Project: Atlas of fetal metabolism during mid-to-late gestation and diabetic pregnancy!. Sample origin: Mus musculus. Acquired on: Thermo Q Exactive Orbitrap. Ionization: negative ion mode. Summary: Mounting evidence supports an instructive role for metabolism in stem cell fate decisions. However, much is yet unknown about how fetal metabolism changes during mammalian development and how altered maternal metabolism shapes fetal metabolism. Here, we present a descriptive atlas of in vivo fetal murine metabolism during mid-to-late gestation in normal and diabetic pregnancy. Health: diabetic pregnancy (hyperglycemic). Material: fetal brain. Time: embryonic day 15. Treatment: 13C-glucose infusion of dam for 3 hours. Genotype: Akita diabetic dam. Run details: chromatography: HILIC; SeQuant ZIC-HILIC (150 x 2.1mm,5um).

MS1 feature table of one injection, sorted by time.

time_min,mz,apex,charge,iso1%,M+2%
3.03,227.066,1.8e5,1,12,-
3.03,182.990,1.0e5,-,-,-
3.03,243.134,5.8e4,-,-,-
3.03,252.087,5.0e4,-,-,-
3.03,219.000,4.9e4,-,-,-
3.03,704.392,4.7e4,1,45,-
3.03,158.045,4.4e4,-,-,-
3.03,197.962,4.0e4,-,-,-
3.03,263.043,3.9e4,-,-,-
3.03,184.987,3.6e4,-,-,-
3.03,184.952,2.9e4,-,-,-
3.03,281.089,2.7e4,-,-,-
3.03,397.172,2.3e4,-,-,-
3.03,136.998,2.2e4,-,-,-
3.03,167.045,1.9e4,-,-,-
3.03,100.039,1.5e4,-,-,-
3.03,249.049,1.5e4,-,-,-
3.08,290.062,5.2e4,-,-,-
3.08,255.088,4.2e4,-,-,-
3.08,215.103,2.9e4,-,-,-
3.08,182.980,2.6e4,-,-,-
3.08,255.097,1.7e4,-,-,-
3.08,182.943,1.6e4,-,-,-
3.08,388.135,1.4e4,-,-,-
3.13,281.098,2.4e5,-,-,-
3.13,163.070,2.2e5,1,15,10
3.13,446.177,1.5e5,1,28,-
3.13,254.079,6.5e4,-,-,-
3.13,165.998,2.9e4,-,-,-
3.13,436.113,2.7e4,-,-,-
3.13,256.077,2.0e4,-,-,-
3.13,103.027,1.9e4,-,-,-
3.13,314.135,1.9e4,-,-,-
3.13,136.990,1.8e4,-,-,-
3.13,325.106,1.6e4,-,-,-
3.13,261.043,1.6e4,-,-,-
3.13,103.042,1.6e4,-,-,-
3.19,162.067,7.0e4,-,-,-
3.19,309.112,5.5e4,-,-,-
3.19,456.234,4.3e4,-,-,-
3.19,202.071,4.3e4,-,-,-
3.19,111.007,4.1e4,-,-,-
3.19,149.045,3.9e4,-,-,-
3.19,379.171,3.8e4,-,-,-
3.19,222.076,3.3e4,-,-,-
3.19,382.181,2.3e4,-,-,-
3.19,186.039,2.1e4,-,-,-
3.19,218.080,2.0e4,-,-,-
3.19,166.060,1.9e4,-,-,-
3.19,225.087,1.6e4,-,-,-
3.24,218.186,7.6e4,-,-,-
3.24,218.094,5.1e4,-,-,-
3.24,182.045,2.9e4,-,-,-
3.24,310.115,2.7e4,-,-,-
3.24,219.100,2.6e4,-,-,-
3.24,136.006,2.5e4,-,-,-
3.24,218.059,2.2e4,-,-,-
3.24,237.054,2.0e4,-,-,-
3.24,320.894,1.7e4,-,-,-
3.24,218.120,1.4e4,-,-,-
3.29,163.017,1.5e5,-,-,-
3.29,218.137,7.8e4,-,-,-
3.29,218.190,7.4e4,-,-,-
3.29,218.091,6.2e4,-,-,-
3.29,215.066,5.7e4,-,-,-
3.29,146.081,4.8e4,-,-,-
3.29,220.935,3.7e4,-,-,-
3.29,321.080,3.6e4,-,-,-
3.29,208.027,3.4e4,-,-,-
3.29,282.102,2.1e4,-,-,-
3.29,179.034,2.0e4,-,-,-
3.29,382.127,1.9e4,-,-,-
3.29,111.049,1.7e4,-,-,-
3.29,104.999,1.4e4,-,-,-
3.34,240.084,2.4e5,1,11,-
3.34,392.068,2.0e5,1,15,-
3.34,322.076,1.4e5,-,-,-
3.34,400.053,1.1e5,1,19,-
3.34,132.011,1.0e5,-,-,-
3.34,212.001,9.7e4,-,-,-
3.34,182.974,6.8e4,-,-,-
3.34,262.066,5.7e4,-,-,-
3.34,445.199,3.6e4,-,-,-
3.34,166.080,3.6e4,-,-,-
3.34,451.172,3.4e4,-,-,-
3.34,256.058,2.9e4,-,-,-
3.34,399.057,2.7e4,-,-,-
3.34,244.099,2.1e4,-,-,-
3.34,236.004,1.7e4,-,-,-
3.34,171.076,1.5e4,-,-,-
3.39,90.017,1.0e5,-,-,-
3.39,218.016,8.7e4,-,-,-
3.39,429.190,7.9e4,1,26,-
3.39,258.920,6.1e4,-,-,-
3.39,298.913,4.6e4,-,-,-
3.39,88.011,4.2e4,-,-,-
3.39,459.195,2.9e4,-,-,-
3.39,218.117,2.5e4,-,-,-
3.39,110.988,2.1e4,-,-,-
3.39,266.089,2.0e4,-,-,-
3.39,392.119,1.6e4,-,-,-
3.45,182.896,1.3e5,-,-,-
3.45,115.002,1.1e5,-,-,-
3.45,182.955,9.9e4,-,-,-
3.45,180.032,8.9e4,-,-,-
3.45,198.953,8.0e4,-,-,-
3.45,144.029,6.9e4,-,-,-
3.45,409.182,6.3e4,-,-,-
3.45,184.952,3.1e4,-,-,-
3.45,344.145,2.4e4,-,-,-
3.45,86.023,1.9e4,-,-,-
3.45,355.097,1.6e4,-,-,-
3.45,422.035,1.6e4,-,-,-
3.45,216.070,1.4e4,-,-,-
3.50,88.039,8.8e4,-,-,-
3.50,180.040,6.2e4,-,-,-
3.50,256.093,4.7e4,-,-,-
3.50,412.192,2.2e4,-,-,-
3.50,221.029,1.7e4,-,-,-
3.50,230.985,1.6e4,-,-,-
3.55,164.001,1.9e5,-,-,-
3.55,408.114,1.3e5,1,17,-
3.55,182.987,8.4e4,-,-,-
3.55,133.060,4.5e4,-,-,-
3.55,218.111,4.2e4,-,-,-
3.55,394.091,3.2e4,-,-,-
3.55,246.961,2.1e4,-,-,-
3.55,120.995,2.1e4,-,-,-
3.55,416.100,1.7e4,-,-,-
3.55,178.993,1.5e4,-,-,-
3.61,400.090,5.2e4,-,-,-
3.61,243.080,3.8e4,-,-,-
3.61,99.007,2.6e4,-,-,-
3.61,110.974,2.3e4,-,-,-
3.61,174.055,2.3e4,-,-,-
3.61,430.095,2.1e4,-,-,-
3.61,407.110,2.0e4,-,-,-
3.61,250.978,1.9e4,-,-,-
3.61,215.128,1.5e4,-,-,-
3.61,165.055,1.4e4,-,-,-
3.66,165.993,6.1e4,-,-,-
3.66,210.985,6.0e4,-,-,-
3.66,167.016,5.7e4,-,-,-
3.66,370.954,3.9e4,-,-,-
3.66,489.101,2.7e4,-,-,-
3.66,327.084,2.7e4,-,-,-
3.66,77.013,2.6e4,-,-,-
3.66,461.966,2.2e4,-,-,-
3.66,306.026,2.1e4,-,-,-
3.66,378.010,2.0e4,-,-,-
3.66,212.053,1.9e4,-,-,-
3.66,380.082,1.9e4,-,-,-
3.66,161.081,1.6e4,-,-,-
3.71,134.046,2.4e5,-,-,-
3.71,192.078,1.1e5,-,-,-
3.71,142.049,6.8e4,-,-,-
3.71,377.105,6.3e4,-,-,-
3.71,100.003,5.3e4,-,-,-
3.71,190.017,5.2e4,-,-,-
3.71,218.019,4.3e4,-,-,-
3.71,72.992,4.2e4,-,-,-
3.71,355.024,3.2e4,-,-,-
3.71,147.065,2.5e4,-,-,-
3.71,85.003,2.4e4,-,-,-
3.71,443.955,2.0e4,-,-,-
3.71,301.071,2.0e4,-,-,-
3.71,147.048,1.7e4,-,-,-
3.71,182.942,1.5e4,-,-,-
3.71,301.140,1.4e4,-,-,-
3.77,187.999,1.2e5,-,-,-
3.77,276.931,5.6e4,-,-,-
3.77,170.019,4.0e4,-,-,-
3.77,357.096,3.3e4,-,-,-
3.77,227.991,2.3e4,-,-,-
3.77,166.026,2.2e4,-,-,-
3.77,167.014,1.7e4,-,-,-
3.77,371.034,1.5e4,-,-,-
3.82,79.956,1.1e5,-,-,-
3.82,165.959,9.5e4,-,-,-
3.82,166.039,7.3e4,-,-,-
3.82,105.045,6.9e4,-,-,-
3.82,166.024,6.0e4,-,-,-
3.82,386.039,3.1e4,-,-,-
3.82,411.108,3.1e4,-,-,-
3.82,257.924,1.7e4,-,-,-
3.82,94.982,1.5e4,-,-,-
3.87,89.000,2.6e5,-,-,-
3.87,191.074,1.9e5,-,-,-
3.87,339.982,1.8e5,1,15,-
3.87,182.935,1.2e5,-,-,-
3.87,216.087,9.3e4,-,-,-
3.87,165.995,8.1e4,-,-,-
3.87,116.958,5.6e4,-,-,-
3.87,164.057,5.3e4,-,-,-
3.87,298.159,4.1e4,-,-,-
3.87,184.932,3.9e4,-,-,-
3.87,150.022,3.4e4,-,-,-
3.87,417.959,3.1e4,-,-,-
3.87,340.033,2.5e4,-,-,-
3.87,332.144,2.1e4,-,-,-
